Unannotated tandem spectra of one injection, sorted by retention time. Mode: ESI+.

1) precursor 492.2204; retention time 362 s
Ion m/z       Height [%]
105.032       50.2
106.036       4.0
149.058       74.6
150.062       7.2
160.990       2.8
179.000       5.9
197.010       8.8
215.021       12.4
249.041       2.1
267.051       9.1
273.076       2.4
285.061       10.3
334.093       100.0
335.096       10.3
336.090       2.5
345.060       4.0
371.076       16.1
372.079       3.2
389.086       10.3
475.100       37.2
476.103       9.7

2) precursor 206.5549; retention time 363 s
Ion m/z       Height [%]
56.967        3.3
77.038        22.2
95.048        16.9
105.034       89.7
106.035       3.2
117.000       9.0
147.980       2.9
160.990       26.1
165.990       2.5
179.001       58.3
180.005       4.0
184.002       4.9
189.040       2.3
197.010       100.0
197.981       2.1
198.013       5.4
199.042       2.8

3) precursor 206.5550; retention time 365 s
Ion m/z       Height [%]
77.038        53.2
79.054        6.7
84.958        17.3
91.054        7.9
95.048        34.2
97.964        7.3
105.033       100.0
105.071       6.7
106.042       7.8
117.000       13.5
123.010       7.8
137.025       6.9
155.035       6.7
160.989       40.1
171.036       11.9
174.984       6.7
175.028       6.8
179.000       71.4
189.039       7.6
196.973       6.5
197.011       98.8
199.062       13.5
203.056       9.0

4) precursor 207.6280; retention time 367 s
Ion m/z       Height [%]
77.038        14.0
84.958        5.8
95.047        12.2
105.032       100.0
128.985       7.2
149.056       10.4
160.990       19.6
174.983       12.3
178.999       56.0
189.045       10.1
197.011       75.7
199.039       6.6

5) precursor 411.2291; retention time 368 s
Ion m/z       Height [%]
98.057        3.3
105.035       2.4
105.070       1.9
107.083       2.7
109.099       3.6
116.068       1.4
133.100       1.6
147.085       1.5
149.058       2.6
149.130       2.2
179.000       2.1
197.011       2.9
211.087       2.1
215.022       4.9
229.076       2.6
231.085       1.8
233.075       3.7
245.068       3.0
247.081       5.8
261.100       1.9
261.219       3.1
263.077       1.9
285.059       3.0
294.238       3.4
309.171       2.2
335.184       2.1
351.179       1.6
353.193       1.9
371.207       4.0
373.222       2.1
387.067       2.1
391.224       1.5
409.154       2.1
409.253       3.2
409.334       2.4
411.230       100.0

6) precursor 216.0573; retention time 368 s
Ion m/z       Height [%]
56.966        8.2
77.037        8.3
79.053        5.6
91.053        7.3
93.068        3.9
95.049        16.9
95.086        3.5
105.033       93.9
106.034       6.2
107.085       4.7
109.101       4.5
112.989       8.3
116.999       8.2
121.029       12.2
131.001       10.6
131.081       5.3
149.009       18.0
153.021       6.2
155.036       5.1
157.015       4.3
160.989       29.0
163.024       3.9
165.992       6.5
167.022       3.8
171.031       7.4
173.048       4.2
177.042       3.8
179.001       51.8
181.047       4.4
184.000       7.3
185.049       3.5
189.040       10.7
197.010       100.0
198.015       5.8
203.055       5.4
207.050       4.1

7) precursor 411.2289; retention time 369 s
Ion m/z       Height [%]
81.067        2.8
84.079        10.5
93.069        2.7
95.085        3.8
107.085       3.1
109.063       2.6
109.099       2.5
129.098       2.3
130.085       11.6
145.101       2.1
147.111       7.0
149.058       2.2
149.130       3.1
161.135       2.0
197.011       2.5
215.021       2.6
229.074       5.1
233.074       3.9
243.087       4.2
245.066       3.9
247.083       5.2
261.099       5.9
294.238       3.0
335.187       2.3
337.202       5.7
353.192       2.8
355.210       10.8
367.171       2.0
369.191       4.0
371.185       2.9
373.220       21.2
387.073       2.3
391.231       3.9
409.248       4.5
409.332       6.4
411.230       100.0

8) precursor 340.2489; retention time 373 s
Ion m/z       Height [%]
79.053        4.2
81.068        5.2
91.052        4.3
95.081        3.7
105.031       17.2
107.084       5.7
121.027       4.4
121.099       3.7
123.117       3.6
135.081       3.7
163.073       12.8
197.011       5.5
215.055       4.9
229.074       4.3
233.068       8.8
247.084       4.3
265.137       3.8
279.187       5.1
297.167       3.8
331.175       5.5
337.093       4.2
337.211       4.2
338.043       4.7
338.104       100.0
338.191       4.3
338.232       13.5
340.250       18.1

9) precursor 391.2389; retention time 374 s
Ion m/z       Height [%]
105.033       3.5
109.099       2.9
133.100       1.3
149.059       7.6
183.080       1.3
197.045       2.5
215.060       3.7
227.055       1.8
229.075       3.3
231.052       1.6
233.068       6.9
245.067       4.0
247.078       4.0
263.077       2.6
317.205       1.7
329.198       1.2
333.172       2.1
349.163       3.1
351.178       2.8
353.199       1.8
367.174       5.0
369.197       1.7
373.210       1.2
375.200       1.2
389.182       3.4
389.223       6.3
391.239       100.0

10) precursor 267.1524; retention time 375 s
Ion m/z       Height [%]
79.054        6.7
81.069        7.9
105.031       5.1
141.088       6.8
147.117       7.6
149.055       5.9
155.034       4.6
160.984       4.8
163.002       5.3
178.998       8.2
197.010       11.9
215.021       26.7
231.083       5.4
233.067       5.3
247.086       8.8
249.144       34.7
265.137       7.1
265.263       11.5
267.153       100.0

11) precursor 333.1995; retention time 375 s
Ion m/z       Height [%]
105.032       33.8
106.034       3.6
149.058       100.0
150.062       13.5
197.010       5.0
215.021       4.1
215.058       5.0
229.073       4.4
233.067       3.9
247.083       5.5
249.062       3.1
331.178       3.5
333.198       11.0

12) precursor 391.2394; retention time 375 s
Ion m/z       Height [%]
93.069        1.5
105.032       2.7
116.983       1.0
134.091       1.4
149.057       10.9
163.074       1.0
167.069       2.0
172.942       1.2
189.041       1.8
197.012       1.4
215.021       1.8
215.059       1.5
227.056       1.2
228.061       1.2
229.069       2.2
231.047       1.2
231.084       1.2
233.064       3.4
237.163       1.0
247.081       4.1
263.076       1.7
285.103       1.2
325.172       1.0
329.196       1.7
333.172       1.6
343.183       1.6
349.167       3.5
351.187       1.3
353.209       1.2
367.175       2.1
369.192       2.1
371.212       1.2
389.225       4.9
391.239       100.0

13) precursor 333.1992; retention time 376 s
Ion m/z       Height [%]
95.049        2.7
105.032       29.9
106.035       2.1
149.058       100.0
150.061       11.8
179.000       2.0
197.010       4.1
215.021       5.8
215.054       3.7
229.071       4.3
233.066       3.0
245.067       2.4
247.081       6.6
249.058       2.2
267.050       2.1
318.198       2.1
331.179       2.0
333.197       6.1

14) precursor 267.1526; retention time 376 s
Ion m/z       Height [%]
84.958        7.7
98.984        5.7
105.034       8.9
107.085       5.4
141.091       7.4
160.991       6.4
163.003       9.0
179.003       11.3
193.045       7.7
197.011       19.7
199.070       5.0
207.052       6.4
215.018       31.6
245.099       4.7
249.142       27.8
265.137       6.3
265.258       25.9
267.152       100.0

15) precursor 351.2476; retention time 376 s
Ion m/z       Height [%]
79.056        16.9
81.033        16.1
81.068        32.0
93.070        15.8
95.048        15.3
95.084        29.2
105.068       17.8
109.063       17.1
119.085       24.1
121.098       18.4
133.100       18.1
135.116       21.1
149.059       18.4
149.132       18.4
151.111       41.5
161.132       19.4
173.137       17.3
179.142       30.9
187.066       15.3
211.061       23.9
215.020       19.2
215.057       61.0
229.073       54.2
233.066       100.0
247.081       65.2
249.062       17.3
261.216       22.9
311.187       35.7
313.163       19.1
329.192       47.8
330.195       15.4
333.172       17.8
335.181       15.8
349.185       54.6
349.226       25.0
351.248       21.9

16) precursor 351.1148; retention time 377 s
Ion m/z       Height [%]
67.053        6.5
81.031        6.5
81.067        7.7
91.053        4.8
93.068        6.4
95.085        9.8
99.079        4.1
105.069       4.0
107.085       10.7
109.100       5.7
121.099       4.0
123.116       4.7
133.100       9.3
135.115       6.3
149.058       8.2
149.128       4.3
151.110       12.9
153.126       4.6
163.110       4.6
179.142       6.6
215.017       4.2
215.055       4.7
229.071       11.1
233.069       15.6
247.079       10.9
261.217       5.5
277.212       5.1
291.272       6.3
311.181       10.2
329.194       13.8
333.203       4.0
333.281       4.8
335.181       6.2
349.195       5.8
349.229       8.4
351.115       100.0

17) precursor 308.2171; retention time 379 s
Ion m/z       Height [%]
81.067        3.5
93.070        3.5
95.085        4.9
107.084       10.3
109.100       4.1
121.099       2.8
122.059       8.9
131.083       3.1
133.097       5.2
135.075       2.8
135.112       2.6
138.127       8.1
164.105       100.0
164.138       2.9
165.107       9.9
176.142       4.9
178.119       12.0
179.002       3.9
179.124       3.0
192.136       96.9
193.140       10.2
197.009       5.0
201.043       3.3
206.152       4.0
207.134       3.1
215.022       3.5
262.213       8.8
263.215       2.6
270.182       6.0
277.132       3.0
288.190       3.3
289.188       4.7
290.204       15.3
291.214       3.4
293.214       2.8
306.200       4.0

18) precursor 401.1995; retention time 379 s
Ion m/z       Height [%]
81.067        2.9
95.085        5.3
105.032       11.3
107.082       3.6
109.099       4.4
119.084       2.3
149.057       12.2
154.941       2.5
159.114       2.3
163.072       7.9
178.997       5.0
197.009       11.8
215.016       4.9
229.068       2.9
233.068       3.7
263.037       2.3
271.066       5.9
285.060       2.8
289.078       5.8
311.184       6.2
312.185       2.7
329.194       8.0
330.193       4.8
345.137       38.6
346.139       6.8
347.204       5.3
353.198       3.8
357.145       2.3
369.191       3.4
371.210       6.8
398.337       3.1
399.067       5.3
399.210       4.5
399.239       6.1
399.299       13.3
401.201       100.0

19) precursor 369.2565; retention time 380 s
Ion m/z       Height [%]
67.053        9.9
81.034        12.3
81.068        14.0
91.052        11.5
93.069        18.2
95.048        16.7
95.083        11.8
99.079        9.1
105.069       18.7
107.083       12.0
109.099       16.2
119.085       18.0
123.112       9.0
125.094       11.7
133.099       32.4
135.114       18.1
147.116       12.5
149.129       15.8
151.110       100.0
152.113       8.5
153.123       11.1
161.131       22.5
163.109       9.4
163.146       10.2
165.126       29.8
171.113       10.6
179.141       21.6
193.119       12.0
231.207       17.6
249.217       12.5
277.213       66.6
311.182       18.8
329.196       23.7
351.181       8.9
351.245       11.5
369.254       29.5

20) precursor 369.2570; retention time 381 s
Ion m/z       Height [%]
79.053        8.3
81.032        16.6
81.068        15.6
83.049        7.6
91.052        6.8
93.068        23.8
95.048        14.4
95.083        7.5
105.068       9.4
107.084       20.7
109.063       7.1
109.100       20.2
119.083       10.7
121.099       11.1
123.115       10.6
125.094       11.1
133.099       23.9
135.116       12.8
147.115       17.2
149.130       8.5
151.110       100.0
152.113       8.0
161.130       15.4
165.126       24.8
175.145       8.5
179.140       16.0
193.118       16.9
207.134       8.1
231.207       16.8
249.218       22.9
259.201       7.8
277.211       60.7
278.213       12.0
311.185       12.4
329.194       15.0
351.248       6.9

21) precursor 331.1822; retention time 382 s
Ion m/z       Height [%]
95.046        2.1
95.084        2.3
105.032       29.1
106.036       2.3
119.048       21.9
120.051       2.8
121.098       2.7
128.102       3.5
149.057       100.0
150.060       13.5
151.062       2.3
156.138       4.0
157.138       3.1
163.073       27.8
164.075       2.7
209.062       2.5
215.021       2.5
227.056       2.3
311.179       3.7
329.193       5.6
331.181       15.9

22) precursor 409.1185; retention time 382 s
Ion m/z       Height [%]
89.060        3.4
91.051        4.0
95.085        5.6
119.047       3.1
121.098       3.7
125.094       5.1
135.116       3.2
137.130       3.1
149.093       3.7
197.010       3.3
200.062       3.0
209.068       8.4
217.069       2.9
221.069       4.5
247.080       3.8
311.187       5.7
329.198       3.7
347.198       4.2
349.161       3.8
351.164       4.1
365.159       12.5
367.175       6.9
369.183       4.1
376.282       2.8
383.167       3.2
387.148       10.0
392.297       3.1
405.154       15.3
406.153       3.5
406.226       2.8
407.145       8.0
407.232       10.3
409.118       100.0

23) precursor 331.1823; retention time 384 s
Ion m/z       Height [%]
83.084        2.0
105.031       28.9
106.036       2.3
119.047       3.8
128.106       4.7
129.108       2.5
135.115       2.6
149.010       2.1
149.057       100.0
150.061       11.5
156.137       6.1
157.143       3.7
163.074       4.2
165.086       2.1
185.044       2.2
191.054       2.3
197.013       2.4
209.069       3.8
311.186       4.4
329.195       3.5
331.183       32.4

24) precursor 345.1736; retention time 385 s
Ion m/z       Height [%]
105.032       22.4
106.034       2.2
123.115       2.2
135.114       2.0
149.056       2.2
158.988       3.6
163.072       22.6
209.067       2.0
210.965       3.1
215.040       4.6
217.069       2.9
233.050       16.6
259.080       2.1
289.112       48.8
290.117       2.2
327.188       1.9
343.219       2.7
345.174       100.0

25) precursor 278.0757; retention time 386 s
Ion m/z       Height [%]
77.037        12.5
81.068        8.6
95.048        10.4
95.083        8.4
105.031       100.0
106.036       9.2
107.085       4.8
109.100       4.1
113.058       12.7
119.003       7.3
133.099       4.5
136.931       6.4
145.015       11.7
147.118       5.7
149.057       31.0
154.940       13.6
160.989       16.6
163.025       34.7
167.082       10.3
172.948       7.6
178.076       4.4
178.999       23.7
181.036       21.7
190.961       7.0
191.055       7.4
195.074       4.8
197.009       61.4
208.126       5.6
214.984       4.1
215.019       62.6
216.023       8.0
223.069       4.3
233.032       6.0
234.952       5.3
255.125       4.4
267.047       10.8

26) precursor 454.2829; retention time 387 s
Ion m/z       Height [%]
81.067        2.3
83.084        2.8
85.098        2.1
95.084        5.5
97.099        2.8
98.982        22.1
105.033       2.2
109.099       4.0
123.116       2.3
125.093       2.3
145.099       2.1
149.053       2.3
155.008       52.6
173.018       6.3
229.045       2.3
239.233       4.8
282.274       16.2
283.276       4.5
313.269       100.0
314.271       30.0
315.272       2.4
351.175       5.2
353.191       2.6
369.189       6.5
387.142       3.9
405.155       8.5
423.163       4.5
447.178       2.2
451.209       2.4
451.262       4.0
451.293       4.2
452.230       3.3
452.301       2.0

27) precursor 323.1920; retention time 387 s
Ion m/z       Height [%]
109.003       11.7
136.997       100.0
138.001       3.5
155.007       13.6
211.069       2.8
215.018       2.4

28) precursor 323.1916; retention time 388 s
Ion m/z       Height [%]
98.983        13.7
105.032       4.3
107.083       4.7
109.003       13.0
109.096       2.4
110.984       7.6
136.997       100.0
137.999       2.6
138.977       15.8
147.114       2.4
155.007       11.8
156.987       24.3
167.082       3.1
178.999       4.3
195.079       2.6
197.005       3.6
211.067       3.2
215.019       6.3
223.074       4.6
251.055       2.2
305.290       3.0
321.199       2.8
321.232       2.4

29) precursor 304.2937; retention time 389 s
Ion m/z       Height [%]
81.067        6.5
91.053        100.0
92.058        5.8
95.084        14.7
105.032       13.5
107.084       8.8
109.098       6.7
110.103       5.9
123.115       4.5
149.131       4.4
154.938       6.0
171.030       4.9
175.030       5.1
179.103       4.6
211.200       11.1
212.233       90.0
213.237       14.2
218.155       4.8
244.202       6.1
247.081       6.2
288.192       21.6
304.293       81.0

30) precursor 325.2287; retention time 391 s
Ion m/z       Height [%]
93.068        10.6
95.084        5.3
98.982        34.8
105.031       37.0
106.035       4.5
107.081       6.4
110.983       18.9
135.114       4.3
136.997       22.7
137.132       5.0
138.976       55.2
147.116       4.4
149.007       4.3
156.987       100.0
160.988       5.7
163.075       7.1
175.023       5.2
179.000       13.0
197.011       20.2
213.048       7.3
215.017       21.2
247.085       4.0
309.174       5.0
323.137       4.1
323.181       8.9
323.297       4.1
325.225       4.4

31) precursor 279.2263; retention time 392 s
Ion m/z       Height [%]
67.052        23.2
69.069        4.4
79.052        20.8
81.068        77.6
82.072        6.0
83.049        4.3
83.086        4.6
91.052        10.2
93.068        21.8
95.084        100.0
96.086        5.5
105.032       15.3
105.068       4.8
107.083       19.7
109.099       29.9
116.999       4.7
119.083       7.5
121.099       15.6
123.117       12.6
131.082       15.0
135.077       9.6
135.114       18.2
137.128       8.8
145.098       6.4
147.112       6.3
149.091       5.7
149.129       11.3
159.114       4.5
160.986       10.3
173.129       6.8
178.998       30.7
197.009       53.6
199.040       6.8
215.019       55.5
216.023       6.5
233.030       4.3

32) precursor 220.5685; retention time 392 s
Ion m/z       Height [%]
77.037        10.8
95.046        8.8
95.085        2.1
105.031       64.8
106.036       5.9
116.999       4.1
150.981       2.4
160.987       21.4
167.034       2.1
178.998       41.5
180.004       2.8
185.047       2.3
197.009       63.5
198.011       3.9
199.057       3.2
203.055       2.7
215.019       100.0
216.021       6.7
217.071       6.8
219.012       2.2

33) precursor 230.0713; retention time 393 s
Ion m/z       Height [%]
77.037        8.2
95.047        10.0
105.032       70.7
106.036       2.2
116.999       3.1
160.989       18.7
178.998       38.0
197.008       66.0
198.013       3.4
215.018       100.0
216.023       3.7

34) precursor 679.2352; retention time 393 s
Ion m/z       Height [%]
335.182       10.8
337.097       100.0
338.101       20.1
339.102       2.3
353.192       8.3
365.128       60.9
366.132       14.1
659.309       5.4
677.321       5.1

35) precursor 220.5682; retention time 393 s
Ion m/z       Height [%]
56.964        2.1
77.038        9.3
95.046        12.4
105.032       77.8
106.036       6.8
116.998       5.2
121.101       2.6
130.045       2.2
133.059       2.1
150.980       3.4
160.987       19.7
178.998       44.9
180.004       3.6
197.008       66.7
198.010       3.8
199.058       3.8
202.009       2.3
203.057       2.1
214.965       2.3
215.018       100.0
216.024       3.5
217.016       2.9
217.069       10.5
218.075       2.3

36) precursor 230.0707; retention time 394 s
Ion m/z       Height [%]
77.036        7.5
95.047        12.7
105.032       76.0
106.035       4.1
116.999       3.2
147.980       2.0
160.988       19.8
178.998       42.1
184.000       2.8
197.008       70.3
198.012       2.6
215.018       100.0
216.021       4.7

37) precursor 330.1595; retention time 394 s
Ion m/z       Height [%]
67.054        4.7
81.068        9.0
93.067        2.5
95.047        2.9
95.084        4.6
105.031       100.0
106.036       7.5
109.099       2.4
149.057       72.6
150.059       4.6
160.989       12.5
163.073       14.0
164.075       2.5
178.998       23.0
181.049       2.4
189.040       3.7
197.009       29.8
198.010       3.2
199.062       5.7
203.058       3.4
209.063       2.8
215.018       58.6
216.019       4.7
217.072       10.2
221.061       2.8
231.085       2.9
233.031       3.7
235.095       2.8
237.039       2.5
245.097       4.0
247.095       3.9
265.103       7.0
283.112       7.3
295.075       3.8
297.127       3.9
313.090       4.5

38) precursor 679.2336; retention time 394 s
Ion m/z       Height [%]
317.173       2.0
335.182       10.0
337.097       100.0
338.100       20.2
339.103       2.6
353.192       8.3
365.127       62.1
366.131       13.9
659.310       5.3
676.384       4.5
676.887       3.6
677.320       5.2

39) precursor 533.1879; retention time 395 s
Ion m/z       Height [%]
105.031       100.0
106.034       6.6
160.988       3.2
163.072       71.5
164.075       7.3
178.999       5.4
197.007       9.0
209.061       2.1
215.018       10.8
255.047       2.4
301.101       3.4
341.063       2.8
359.070       6.4
362.119       75.7
363.123       9.7
364.116       2.7
399.100       9.3
400.106       2.2
503.126       96.3
504.128       28.3
505.128       7.0
521.136       9.3
531.343       9.3

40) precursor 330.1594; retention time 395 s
Ion m/z       Height [%]
67.052        8.1
81.031        3.1
81.066        5.0
95.083        6.7
105.031       78.1
106.036       5.1
123.114       3.3
149.057       100.0
160.987       8.7
163.075       13.0
178.998       17.7
185.046       4.2
197.008       29.2
198.015       4.2
215.019       42.3
217.072       6.2
233.028       3.9
245.102       3.2
265.112       4.2
269.106       4.2
283.110       3.6
295.078       4.6
328.244       3.1

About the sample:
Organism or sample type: Homo sapiens
Mass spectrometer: impact
Sample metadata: clinical group: healthy; method: C18 reverse phase, positive ESI, Bruker Maxis Impact; extract: methanol-water (1:1); material: feces
Dataset: SEED Grants - - Fecal
Tags: GNPS, SEED Grants, Metabolomics, Fecal
